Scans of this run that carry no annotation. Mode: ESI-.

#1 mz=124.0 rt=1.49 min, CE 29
124.0 = 19 / 105.9 = 3 / 104.9 = 16 / 103.8 = 7 / 92.8 = 3 / 91.8 = 4 / 90.9 = 1 / 79.6 = 88 / 61.8 = 100 / 59.8 = 3

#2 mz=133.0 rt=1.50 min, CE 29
132.9 = 100 / 114.9 = 1

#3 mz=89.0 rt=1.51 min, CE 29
88.8 = 100 / 76.0 = 1 / 70.9 = 1

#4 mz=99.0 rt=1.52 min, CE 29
98.7 = 100 / 54.7 = 3

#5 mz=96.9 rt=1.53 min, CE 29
96.6 = 100 / 52.7 = 2

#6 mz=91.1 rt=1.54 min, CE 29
90.7 = 100 / 73.0 = 1 / 70.9 = 1 / 60.9 = 1 / 59.9 = 1 / 58.9 = 1

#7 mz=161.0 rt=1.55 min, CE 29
160.8 = 11 / 143.0 = 14 / 142.3 = 2 / 132.8 = 22 / 130.9 = 40 / 130.1 = 3 / 128.8 = 3 / 117.8 = 2 / 116.8 = 100 / 114.8 = 5 / 112.8 = 23 / 103.0 = 2 / 100.8 = 18 / 98.9 = 2 / 96.9 = 12 / 88.9 = 13 / 86.7 = 3 / 84.8 = 5 / 82.8 = 6 / 72.8 = 10 / 70.6 = 3 / 58.7 = 6

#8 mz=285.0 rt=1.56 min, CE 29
241.1 = 2 / 225.0 = 2 / 206.8 = 2 / 195.1 = 1 / 181.0 = 1 / 164.8 = 6 / 162.9 = 3 / 154.0 = 7 / 152.9 = 100 / 152.0 = 17 / 151.0 = 4 / 108.8 = 5 / 108.0 = 2

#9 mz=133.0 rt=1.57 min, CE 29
132.9 = 100 / 114.9 = 1

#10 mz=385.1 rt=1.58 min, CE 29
265.0 = 1 / 222.9 = 100

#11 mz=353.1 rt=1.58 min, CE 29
192.0 = 5 / 191.0 = 100 / 178.8 = 12 / 173.0 = 1 / 134.9 = 1

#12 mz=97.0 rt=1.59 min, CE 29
96.6 = 100 / 52.8 = 2

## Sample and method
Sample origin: Nicotiana tabacum
Preparation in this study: Lyophilized leaf (6 mg) extracted in methanol with recovery standards on a MicroLab STAR system; split for LC and GC. LC-MS on Thermo LTQ in positive and negative ion modes.
Sample: material: leaf; method: LC-MS negative ion mode, Thermo LTQ; strain: White Burley
Title: M-CMV infected Nicotiana tabacum
